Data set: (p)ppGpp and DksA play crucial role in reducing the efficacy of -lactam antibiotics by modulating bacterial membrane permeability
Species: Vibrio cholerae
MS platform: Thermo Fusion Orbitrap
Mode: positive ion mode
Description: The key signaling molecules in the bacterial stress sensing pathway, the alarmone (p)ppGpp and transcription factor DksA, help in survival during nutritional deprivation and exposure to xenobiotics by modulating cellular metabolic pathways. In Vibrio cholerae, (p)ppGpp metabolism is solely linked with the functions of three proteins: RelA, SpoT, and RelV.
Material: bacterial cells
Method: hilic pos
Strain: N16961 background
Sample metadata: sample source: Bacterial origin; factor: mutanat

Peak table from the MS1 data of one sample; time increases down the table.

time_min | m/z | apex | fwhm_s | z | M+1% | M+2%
12.23 | 358.7698 | 5.2e3 | 21 | - | - | -
12.23 | 376.7879 | 4.5e3 | 35 | - | - | -
12.26 | 334.8086 | 4.4e3 | 18 | - | - | -
12.29 | 374.6860 | 6.3e3 | 337 | - | - | -
12.32 | 129.1023 | 5.6e3 | 309 | - | - | -
12.32 | 207.1744 | 4.6e3 | 51 | - | - | -
12.38 | 175.1329 | 1.2e4 | 123 | - | - | -
12.38 | 372.7462 | 8.1e3 | 133 | - | - | -
12.41 | 98.0714 | 4.8e3 | 91 | - | - | -
12.41 | 300.8117 | 4.6e3 | 41 | - | - | -
12.41 | 160.0455 | 4.4e3 | 27 | - | - | -
12.44 | 94.9297 | 4.6e4 | 195 | - | - | -
12.44 | 287.7798 | 4.8e3 | 30 | - | - | -
12.44 | 310.3105 | 4.4e3 | 60 | - | - | -
12.44 | 362.7144 | 4.4e3 | 185 | - | - | -
12.47 | 234.2428 | 4.9e3 | 37 | - | - | -
12.47 | 508.6791 | 4.6e3 | 215 | - | - | -
12.50 | 596.7034 | 4.9e3 | 73 | - | - | -
12.50 | 378.6810 | 4.7e3 | 92 | - | - | -
12.59 | 195.1226 | 6.4e3 | 11 | - | - | -
12.59 | 434.7466 | 5.5e3 | 206 | - | - | -
12.59 | 167.0485 | 4.8e3 | 154 | - | - | -
12.59 | 684.5656 | 4.5e3 | 14 | - | - | -
12.62 | 181.0285 | 4.6e4 | 110 | - | - | -
12.62 | 382.7051 | 4.5e3 | 28 | - | - | -
12.62 | 668.5918 | 4.3e3 | 52 | - | - | -
12.65 | 537.1658 | 8.4e3 | 37 | - | - | -
12.68 | 200.1839 | 5.6e3 | 43 | - | - | -
12.68 | 534.7030 | 4.9e3 | 16 | - | - | -
12.73 | 195.1225 | 6.7e3 | 11 | - | - | -
12.73 | 426.6944 | 5.6e3 | 378 | - | - | -
12.73 | 170.1288 | 4.7e3 | 87 | - | - | -
12.73 | 510.6768 | 4.4e3 | 34 | - | - | -
12.79 | 219.1744 | 5.5e3 | 59 | - | - | -
12.82 | 486.5531 | 4.7e3 | 25 | - | - | -
12.85 | 610.1844 | 1.1e4 | 381 | - | - | -
12.85 | 263.2493 | 8.3e3 | 55 | - | - | -
12.85 | 392.2878 | 5.4e3 | 82 | - | - | -
12.91 | 195.1226 | 8.7e3 | 21 | - | - | -
12.91 | 218.8600 | 4.9e3 | 37 | - | - | -
12.91 | 388.7202 | 4.7e3 | 27 | - | - | -
12.94 | 179.1278 | 5.7e3 | 46 | - | - | -
12.94 | 294.2914 | 4.7e3 | 25 | - | - | -
12.94 | 355.0115 | 4.3e3 | 105 | - | - | -
12.97 | 276.8239 | 4.7e3 | 14 | - | - | -
12.97 | 120.9663 | 4.6e3 | 89 | - | - | -
13.06 | 141.0053 | 5.8e3 | 247 | - | - | -
13.09 | 113.0710 | 5.3e3 | 99 | - | - | -
13.09 | 116.0530 | 4.9e3 | 32 | - | - | -
13.09 | 204.2265 | 4.7e3 | 53 | - | - | -
13.12 | 378.6810 | 4.8e3 | 39 | - | - | -
13.12 | 372.3191 | 4.4e3 | 69 | - | - | -
13.15 | 200.1839 | 4.5e3 | 37 | - | - | -
13.18 | 308.7719 | 6.5e3 | 203 | - | - | -
13.18 | 610.6330 | 5.4e3 | 9 | - | - | -
13.18 | 310.8203 | 4.4e3 | 96 | - | - | -
13.21 | 178.8735 | 3.1e4 | 257 | - | - | -
13.21 | 538.1627 | 5.5e3 | 138 | - | - | -
13.21 | 345.0871 | 4.7e3 | 89 | - | - | -
13.21 | 158.9220 | 4.6e3 | 158 | - | - | -
13.24 | 86.0602 | 5.0e3 | 165 | - | - | -
13.24 | 118.0686 | 4.7e3 | 110 | - | - | -
13.24 | 168.1231 | 4.4e3 | 14 | - | - | -
13.27 | 360.7092 | 5.5e3 | 52 | - | - | -
13.27 | 378.6751 | 5.2e3 | 68 | - | - | -
13.30 | 203.0811 | 2.3e4 | 7 | - | - | -
13.30 | 203.0855 | 1.7e4 | 78 | - | - | -
13.30 | 195.1227 | 8.3e3 | 16 | - | - | -
13.30 | 584.6091 | 5.8e3 | 18 | - | - | -
13.30 | 253.2163 | 4.5e3 | 23 | - | - | -
13.33 | 114.0663 | 5.6e3 | 405 | - | - | -
13.36 | 276.8316 | 6.9e3 | 148 | - | - | -
13.36 | 207.1744 | 5.5e3 | 55 | - | - | -
13.39 | 429.0890 | 5.4e3 | 23 | - | - | -
13.39 | 137.0459 | 4.8e3 | 300 | - | - | -
13.42 | 262.9780 | 5.2e3 | 259 | - | - | -
13.42 | 252.9188 | 5.0e3 | 34 | - | - | -
13.42 | 436.6471 | 5.0e3 | 55 | - | - | -
13.45 | 297.0582 | 4.6e3 | 32 | - | - | -
13.48 | 218.9433 | 6.1e3 | 90 | - | - | -
13.48 | 366.7307 | 6.0e3 | 35 | - | - | -
13.48 | 176.0929 | 4.8e3 | 34 | - | - | -
13.48 | 288.7819 | 4.6e3 | 213 | - | - | -
13.54 | 195.1226 | 9.1e3 | 16 | - | - | -
13.57 | 482.6556 | 5.9e3 | 100 | - | - | -
13.57 | 300.8117 | 4.5e3 | 50 | - | - | -
13.60 | 276.2532 | 9.1e3 | 32 | - | - | -
13.60 | 122.0894 | 6.7e3 | 169 | - | - | -
13.60 | 406.7436 | 5.1e3 | 60 | - | - | -
13.65 | 199.0390 | 1.4e4 | 408 | - | - | -
13.65 | 263.2493 | 8.7e3 | 46 | - | - | -
13.65 | 326.8514 | 4.7e3 | 163 | - | - | -
13.74 | 392.6578 | 4.9e3 | 76 | - | - | -
13.74 | 378.6809 | 4.5e3 | 12 | - | - | -
13.80 | 200.1839 | 4.4e3 | 62 | - | - | -
13.92 | 247.2268 | 2.3e4 | 742 | - | - | -
13.92 | 146.1652 | 1.0e4 | 224 | - | - | -
13.92 | 169.0374 | 5.2e3 | 206 | - | - | -
13.92 | 610.6331 | 4.5e3 | 48 | - | - | -
13.95 | 253.2162 | 4.7e3 | 101 | - | - | -
13.95 | 355.0115 | 4.4e3 | 57 | - | - | -
13.98 | 277.2653 | 2.4e4 | 672 | - | - | -
13.98 | 231.2180 | 1.0e4 | 220 | - | - | -
13.98 | 280.2758 | 4.4e3 | 18 | - | - | -
14.01 | 195.1227 | 8.7e3 | 30 | - | - | -
14.01 | 263.2489 | 7.6e3 | 12 | - | - | -
14.01 | 252.8055 | 7.4e3 | 170 | - | - | -
14.01 | 402.6680 | 5.0e3 | 133 | - | - | -
14.01 | 328.7355 | 4.5e3 | 160 | - | - | -
14.04 | 378.6809 | 4.5e3 | 28 | - | - | -
14.07 | 234.1337 | 8.0e3 | 408 | - | - | -
14.07 | 214.8500 | 4.7e3 | 23 | - | - | -
14.07 | 596.7034 | 4.4e3 | 32 | - | - | -
14.10 | 374.7439 | 4.5e3 | 69 | - | - | -
14.16 | 181.0285 | 4.5e4 | 213 | - | - | -
14.16 | 314.7876 | 7.9e3 | 209 | - | - | -
14.16 | 137.1073 | 4.4e3 | 43 | - | - | -
14.19 | 263.2492 | 9.4e3 | 19 | - | - | -
14.19 | 195.1227 | 9.0e3 | 11 | - | - | -
14.19 | 306.2720 | 5.4e3 | 243 | - | - | -
14.19 | 306.7400 | 4.5e3 | 53 | - | - | -
14.22 | 469.2771 | 6.8e3 | 122 | - | - | -
14.22 | 406.7435 | 5.2e3 | 25 | - | - | -
14.25 | 294.1781 | 4.6e3 | 19 | - | - | -
14.30 | 274.2459 | 4.8e3 | 106 | - | - | -
14.30 | 610.6334 | 4.7e3 | 18 | - | - | -
14.33 | 132.1020 | 1.0e4 | 186 | - | - | -
14.33 | 195.1227 | 9.1e3 | 16 | - | - | -
14.33 | 87.0442 | 5.1e3 | 53 | - | - | -
14.36 | 350.7643 | 9.3e3 | 105 | - | - | -
14.36 | 188.1281 | 4.9e3 | 83 | - | - | -
14.39 | 175.1329 | 1.1e4 | 163 | - | - | -
14.39 | 123.0918 | 6.7e3 | 58 | - | - | -
14.39 | 174.1125 | 4.5e3 | 64 | - | - | -
14.39 | 312.7616 | 4.5e3 | 41 | - | - | -
14.39 | 239.2006 | 4.4e3 | 58 | - | - | -
14.42 | 79.0214 | 2.0e4 | 169 | - | - | -
14.42 | 134.0813 | 4.8e3 | 66 | - | - | -
14.45 | 263.2494 | 8.6e3 | 50 | - | - | -
14.45 | 120.9663 | 4.3e3 | 11 | - | - | -
14.48 | 126.0550 | 5.1e3 | 87 | - | - | -
14.48 | 486.5532 | 4.4e3 | 27 | - | - | -
14.51 | 360.7171 | 4.6e3 | 46 | - | - | -
14.54 | 366.7250 | 5.1e3 | 131 | - | - | -
14.54 | 223.1693 | 4.8e3 | 11 | - | - | -
14.54 | 70.0653 | 4.7e3 | 23 | - | - | -
14.57 | 102.0551 | 5.0e3 | 120 | - | - | -
14.57 | 199.1917 | 4.6e3 | 34 | - | - | -
14.60 | 195.1228 | 8.9e3 | 16 | - | - | -
14.60 | 269.2476 | 5.5e3 | 74 | - | - | -
14.63 | 104.0788 | 5.6e3 | 158 | - | - | -
14.66 | 139.1118 | 6.0e4 | 121 | - | - | -
14.66 | 584.6093 | 5.5e3 | 37 | - | - | -
14.69 | 388.7202 | 5.4e3 | 51 | - | - | -
14.69 | 125.1074 | 4.6e3 | 14 | - | - | -
14.72 | 448.1172 | 4.4e3 | 41 | - | - | -
14.75 | 166.0517 | 4.7e3 | 98 | - | - | -
14.78 | 485.0733 | 4.7e3 | 55 | - | - | -
14.81 | 444.6524 | 4.4e3 | 23 | - | - | -
14.84 | 345.0871 | 4.7e3 | 87 | - | - | -
14.84 | 126.0550 | 4.6e3 | 48 | - | - | -
14.86 | 136.0216 | 2.0e4 | 389 | - | - | -
14.86 | 280.2758 | 4.7e3 | 14 | - | - | -
14.89 | 200.0230 | 6.4e4 | 527 | - | - | -
14.89 | 376.7879 | 4.6e3 | 153 | - | - | -
14.89 | 236.8315 | 4.5e3 | 19 | - | - | -
14.89 | 252.8627 | 4.5e3 | 85 | - | - | -
14.89 | 266.8392 | 4.4e3 | 167 | - | - | -
14.92 | 149.0234 | 4.3e4 | 451 | - | - | -
14.92 | 164.1363 | 8.1e3 | 193 | - | - | -
14.92 | 111.0806 | 4.9e3 | 83 | - | - | -
14.92 | 306.7399 | 4.7e3 | 43 | - | - | -
14.95 | 195.1227 | 8.8e3 | 14 | - | - | -
14.95 | 596.7035 | 4.5e3 | 39 | - | - | -
14.95 | 460.6265 | 4.5e3 | 50 | - | - | -
14.95 | 346.7407 | 4.4e3 | 50 | - | - | -
14.98 | 124.0244 | 6.1e3 | 239 | - | - | -
15.04 | 276.2533 | 8.6e3 | 21 | - | - | -
15.04 | 608.6357 | 4.3e3 | 76 | - | - | -
15.07 | 340.6855 | 5.1e3 | 23 | - | - | -
15.07 | 253.1799 | 4.5e3 | 21 | - | - | -
15.07 | 144.1020 | 4.4e3 | 101 | - | - | -
15.07 | 238.1802 | 4.3e3 | 147 | - | - | -
15.10 | 136.1050 | 1.3e4 | 612 | - | - | -
15.10 | 546.6534 | 6.3e3 | 176 | - | - | -
15.13 | 175.1635 | 1.2e4 | 167 | - | - | -
15.13 | 172.8514 | 6.1e3 | 211 | - | - | -
15.16 | 200.1281 | 5.6e3 | 465 | - | - | -
15.16 | 118.0686 | 4.7e3 | 147 | - | - | -
15.22 | 368.8620 | 4.7e3 | 170 | - | - | -
15.22 | 237.1697 | 4.3e3 | 18 | - | - | -
15.22 | 218.9433 | 4.3e3 | 27 | - | - | -
15.25 | 270.8849 | 5.7e3 | 433 | - | - | -
15.25 | 235.1905 | 4.6e3 | 35 | - | - | -
15.25 | 310.2013 | 4.6e3 | 14 | - | - | -
15.25 | 125.1074 | 4.4e3 | 76 | - | - | -
15.25 | 392.6517 | 4.4e3 | 19 | - | - | -
15.28 | 466.1487 | 5.1e3 | 60 | - | - | -
15.28 | 345.0871 | 4.8e3 | 74 | - | - | -
15.28 | 392.6577 | 4.3e3 | 39 | - | - | -
15.31 | 264.2534 | 1.6e4 | 727 | - | - | -
15.31 | 246.7897 | 5.0e3 | 177 | - | - | -
15.34 | 98.0714 | 5.6e3 | 14 | - | - | -
15.34 | 326.8515 | 4.5e3 | 90 | - | - | -
15.37 | 115.0885 | 4.5e3 | 159 | - | - | -
15.40 | 181.1223 | 4.5e3 | 27 | - | - | -
15.40 | 248.2302 | 4.5e3 | 76 | - | - | -
15.43 | 276.2534 | 7.6e3 | 35 | - | - | -
15.43 | 309.2466 | 6.5e3 | 92 | - | - | -
15.46 | 168.1231 | 4.4e3 | 44 | - | - | -
15.54 | 196.9524 | 1.1e4 | 460 | - | - | -
15.54 | 572.6773 | 4.9e3 | 135 | - | - | -
15.57 | 328.7356 | 5.4e3 | 23 | - | - | -
15.57 | 360.7171 | 5.0e3 | 37 | - | - | -
15.60 | 104.0788 | 5.1e3 | 105 | - | - | -
15.60 | 378.6810 | 4.4e3 | 66 | - | - | -
15.60 | 376.7879 | 4.4e3 | 34 | - | - | -
15.63 | 611.1848 | 5.6e3 | 131 | - | - | -
15.63 | 137.1074 | 4.6e3 | 23 | - | - | -
15.66 | 294.9294 | 2.1e4 | 477 | - | - | -
15.66 | 134.0635 | 6.6e3 | 394 | - | - | -
15.69 | 183.1380 | 4.9e3 | 30 | - | - | -
15.75 | 195.1228 | 9.8e3 | 50 | - | - | -
15.78 | 467.1406 | 4.8e3 | 32 | - | - | -
15.81 | 178.8734 | 2.8e4 | 35 | - | - | -
15.81 | 83.0857 | 6.7e3 | 215 | - | - | -
15.81 | 392.2878 | 6.7e3 | 110 | - | - | -
15.81 | 226.1591 | 6.3e3 | 424 | - | - | -
15.81 | 253.2163 | 4.8e3 | 41 | - | - | -
15.84 | 173.1173 | 5.7e3 | 215 | - | - | -
15.87 | 183.0615 | 1.1e4 | 250 | - | - | -
15.87 | 153.0910 | 5.3e3 | 37 | - | - | -
15.87 | 324.7116 | 4.3e3 | 21 | - | - | -
15.90 | 195.1225 | 9.1e3 | 9 | - | - | -
15.90 | 274.2459 | 4.5e3 | 37 | - | - | -
15.90 | 195.0877 | 4.5e3 | 41 | - | - | -
15.90 | 294.1781 | 4.5e3 | 16 | - | - | -
15.93 | 484.0761 | 6.1e3 | 207 | - | - | -
15.93 | 374.7439 | 4.9e3 | 18 | - | - | -
15.93 | 380.7069 | 4.9e3 | 14 | - | - | -
15.93 | 406.7435 | 4.8e3 | 30 | - | - | -
15.96 | 94.9297 | 4.2e4 | 39 | - | - | -
15.99 | 288.7820 | 4.8e3 | 41 | - | - | -
15.99 | 183.1380 | 4.5e3 | 9 | - | - | -
16.02 | 170.1288 | 4.3e3 | 73 | - | - | -
16.05 | 263.2493 | 9.8e3 | 62 | - | - | -
16.05 | 195.1228 | 9.5e3 | 16 | - | - | -
16.05 | 394.3470 | 6.8e3 | 101 | - | - | -
16.05 | 157.0860 | 5.0e3 | 35 | - | - | -
16.05 | 402.6681 | 4.7e3 | 135 | - | - | -
16.08 | 348.7592 | 4.6e3 | 23 | - | - | -
16.11 | 94.9297 | 4.3e4 | 12 | - | - | -
16.14 | 188.1281 | 4.6e3 | 12 | - | - | -
16.14 | 298.2207 | 4.4e3 | 34 | - | - | -
16.16 | 200.1839 | 4.7e3 | 112 | - | - | -
16.19 | 227.2006 | 6.9e3 | 87 | - | - | -
16.19 | 162.0761 | 4.6e3 | 103 | - | - | -
16.19 | 351.3300 | 4.6e3 | 39 | - | - | -
16.22 | 283.2631 | 5.0e3 | 44 | - | - | -
16.25 | 199.1329 | 4.3e3 | 25 | - | - | -
16.28 | 195.1227 | 1.0e4 | 12 | - | - | -
16.28 | 352.7618 | 5.8e3 | 350 | - | - | -
16.31 | 158.0125 | 5.0e4 | 500 | - | - | -
16.31 | 448.1170 | 4.8e3 | 71 | - | - | -
16.34 | 368.8620 | 5.0e3 | 48 | - | - | -
16.34 | 186.0430 | 4.9e3 | 25 | - | - | -
16.34 | 408.7410 | 4.6e3 | 51 | - | - | -
16.34 | 145.0972 | 4.4e3 | 32 | - | - | -
16.34 | 294.2915 | 4.3e3 | 48 | - | - | -
16.37 | 107.0704 | 1.9e4 | 706 | - | - | -
16.40 | 176.0231 | 1.1e4 | 270 | - | - | -
16.43 | 94.9297 | 4.0e4 | 30 | - | - | -
16.43 | 334.8646 | 5.0e3 | 144 | - | - | -
16.43 | 315.2122 | 4.4e3 | 28 | - | - | -
16.46 | 611.1850 | 5.8e3 | 34 | - | - | -
16.49 | 195.1227 | 9.7e3 | 11 | - | - | -
16.49 | 486.5533 | 4.8e3 | 30 | - | - | -
16.49 | 200.8939 | 4.6e3 | 76 | - | - | -
16.52 | 376.7880 | 4.8e3 | 37 | - | - | -
16.52 | 163.0390 | 4.4e3 | 44 | - | - | -
16.55 | 296.9276 | 4.8e3 | 35 | - | - | -
16.58 | 374.6861 | 5.6e3 | 69 | - | - | -
16.58 | 366.7250 | 4.3e3 | 30 | - | - | -
16.64 | 71.0857 | 1.6e4 | 752 | - | - | -
16.64 | 188.1281 | 5.0e3 | 46 | - | - | -
16.67 | 195.1227 | 9.4e3 | 21 | - | - | -
16.67 | 172.1526 | 5.7e3 | 46 | - | - | -
16.67 | 378.6811 | 5.1e3 | 99 | - | - | -
16.67 | 248.7814 | 5.1e3 | 64 | - | - | -
16.70 | 276.2533 | 7.9e3 | 34 | - | - | -
16.70 | 160.0455 | 5.5e3 | 197 | - | - | -
16.70 | 253.1799 | 5.1e3 | 51 | - | - | -
16.70 | 236.1129 | 4.9e3 | 37 | - | - | -
16.73 | 467.1407 | 5.3e3 | 66 | - | - | -
16.78 | 134.0812 | 6.3e3 | 28 | - | - | -
16.81 | 175.1328 | 8.3e3 | 9 | - | - | -
16.81 | 340.6856 | 4.3e3 | 105 | - | - | -
16.81 | 159.1016 | 4.3e3 | 12 | - | - | -
16.84 | 272.2585 | 5.0e3 | 188 | - | - | -
16.87 | 252.9189 | 5.3e3 | 202 | - | - | -
16.90 | 611.1847 | 5.3e3 | 121 | - | - | -
16.93 | 142.0350 | 1.2e4 | 413 | - | - | -
16.93 | 378.6751 | 5.0e3 | 78 | - | - | -
16.93 | 116.1071 | 4.5e3 | 18 | - | - | -
16.96 | 99.1170 | 9.6e3 | 257 | - | - | -
16.96 | 248.2302 | 4.9e3 | 34 | - | - | -
16.99 | 150.0267 | 6.5e3 | 142 | - | - | -
16.99 | 269.2476 | 6.5e3 | 147 | - | - | -
17.02 | 94.9297 | 4.5e4 | 28 | - | - | -
17.02 | 470.5793 | 5.5e3 | 246 | - | - | -
17.02 | 109.1013 | 5.1e3 | 254 | - | - | -
17.05 | 299.1670 | 7.7e3 | 48 | - | - | -
17.05 | 392.6517 | 4.7e3 | 53 | - | - | -
17.05 | 115.0885 | 4.6e3 | 101 | - | - | -
17.05 | 163.0390 | 4.4e3 | 21 | - | - | -
17.05 | 283.1532 | 4.3e3 | 64 | - | - | -
17.08 | 185.1536 | 8.6e3 | 202 | - | - | -
17.08 | 211.1693 | 6.7e3 | 57 | - | - | -
17.08 | 144.1020 | 4.8e3 | 69 | - | - | -
17.08 | 274.2459 | 4.7e3 | 51 | - | - | -
17.08 | 177.0546 | 4.5e3 | 90 | - | - | -
17.14 | 298.1721 | 1.5e4 | 51 | - | - | -
17.14 | 104.0707 | 9.1e3 | 240 | - | - | -
17.14 | 141.0911 | 5.8e3 | 48 | - | - | -
17.14 | 202.1074 | 4.4e3 | 28 | - | - | -
17.17 | 278.9518 | 1.3e4 | 382 | - | - | -
17.17 | 146.1652 | 9.2e3 | 106 | - | - | -
17.17 | 113.0710 | 6.5e3 | 206 | - | - | -
17.17 | 280.2759 | 4.4e3 | 27 | - | - | -
17.20 | 137.1074 | 4.6e3 | 106 | - | - | -
17.20 | 185.0921 | 4.4e3 | 21 | - | - | -
17.23 | 195.1225 | 8.2e3 | 11 | - | - | -
17.23 | 90.0551 | 8.1e3 | 144 | - | - | -
17.23 | 201.0264 | 6.2e3 | 158 | - | - | -
17.23 | 102.0551 | 4.9e3 | 151 | - | - | -
17.26 | 171.1016 | 5.0e3 | 89 | - | - | -
17.26 | 181.1223 | 4.7e3 | 14 | - | - | -
17.29 | 263.2491 | 6.7e3 | 14 | - | - | -
17.29 | 256.1908 | 5.6e3 | 193 | - | - | -
17.32 | 200.1726 | 1.2e4 | 174 | - | - | -
17.32 | 213.1850 | 7.5e3 | 153 | - | - | -
17.32 | 297.2401 | 5.2e3 | 16 | - | - | -
17.35 | 98.9755 | 1.4e4 | 332 | - | - | -
17.35 | 155.1431 | 7.5e3 | 83 | - | - | -
17.38 | 219.1744 | 7.6e3 | 139 | - | - | -
17.38 | 408.7230 | 4.8e3 | 44 | - | - | -
17.38 | 144.0656 | 4.7e3 | 202 | - | - | -
17.41 | 486.5533 | 4.5e3 | 37 | - | - | -
17.43 | 207.1744 | 8.5e3 | 156 | - | - | -
17.43 | 116.9860 | 6.5e3 | 185 | - | - | -
17.43 | 87.0442 | 6.1e3 | 16 | - | - | -
17.43 | 310.2014 | 4.4e3 | 25 | - | - | -
17.46 | 98.9190 | 4.7e3 | 53 | - | - | -
17.46 | 217.0496 | 4.4e3 | 48 | - | - | -
17.49 | 122.0813 | 6.7e4 | 449 | - | - | -
17.49 | 243.2319 | 5.0e3 | 62 | - | - | -
17.49 | 201.1486 | 4.6e3 | 28 | - | - | -
17.52 | 94.9297 | 4.6e4 | 37 | - | - | -
17.52 | 219.0176 | 9.9e3 | 176 | - | - | -
17.55 | 218.0336 | 1.3e4 | 248 | - | - | -
17.55 | 278.9556 | 8.8e3 | 43 | - | - | -
17.55 | 238.1802 | 4.5e3 | 34 | - | - | -
17.58 | 217.2163 | 7.6e3 | 165 | - | - | -
17.58 | 266.8392 | 5.1e3 | 114 | - | - | -
17.61 | 288.2250 | 1.4e4 | 149 | - | - | -
17.61 | 195.1228 | 1.0e4 | 21 | - | - | -
17.61 | 429.0890 | 7.8e3 | 129 | - | - | -
17.61 | 155.1067 | 7.6e3 | 204 | - | - | -
17.61 | 187.1329 | 4.3e3 | 35 | - | - | -
17.64 | 253.2162 | 5.9e3 | 32 | - | - | -
17.64 | 410.7203 | 4.5e3 | 145 | - | - | -
17.67 | 483.0760 | 1.5e4 | 390 | - | - | -
17.70 | 171.1380 | 1.4e4 | 287 | - | - | -
17.70 | 312.7617 | 4.5e3 | 35 | - | - | -
17.70 | 570.6797 | 4.4e3 | 21 | - | - | -
17.73 | 271.2268 | 1.2e4 | 268 | - | - | -
17.73 | 133.0860 | 1.1e4 | 185 | - | - | -
17.73 | 202.0561 | 6.3e3 | 44 | - | - | -
17.73 | 424.6969 | 5.2e3 | 94 | - | - | -
17.73 | 253.1799 | 4.8e3 | 87 | - | - | -
17.73 | 358.9801 | 4.4e3 | 30 | - | - | -
17.76 | 241.2163 | 1.0e4 | 163 | - | - | -
17.76 | 127.1118 | 5.9e3 | 257 | - | - | -
17.79 | 199.1693 | 5.8e4 | 364 | - | - | -
17.79 | 484.0762 | 5.7e3 | 133 | - | - | -
17.79 | 180.1020 | 4.9e3 | 18 | - | - | -
17.79 | 123.0846 | 4.8e3 | 58 | - | - | -
17.82 | 255.2319 | 1.4e4 | 236 | - | - | -
17.85 | 287.2217 | 6.3e4 | 365 | - | - | -
17.85 | 446.1196 | 3.2e4 | 257 | - | - | -
17.85 | 174.1125 | 5.0e3 | 83 | - | - | -
17.85 | 352.7619 | 4.8e3 | 23 | - | - | -
17.88 | 283.2632 | 6.8e3 | 48 | - | - | -
17.88 | 392.2878 | 5.7e3 | 114 | - | - | -
17.94 | 122.0813 | 6.6e4 | 41 | - | - | -
17.94 | 75.0918 | 1.1e4 | 103 | - | - | -
17.94 | 345.0872 | 5.6e3 | 96 | - | - | -
17.94 | 315.2122 | 4.6e3 | 53 | - | - | -
17.94 | 173.1285 | 4.5e3 | 18 | - | - | -
17.97 | 175.1635 | 6.0e4 | 190 | - | - | -
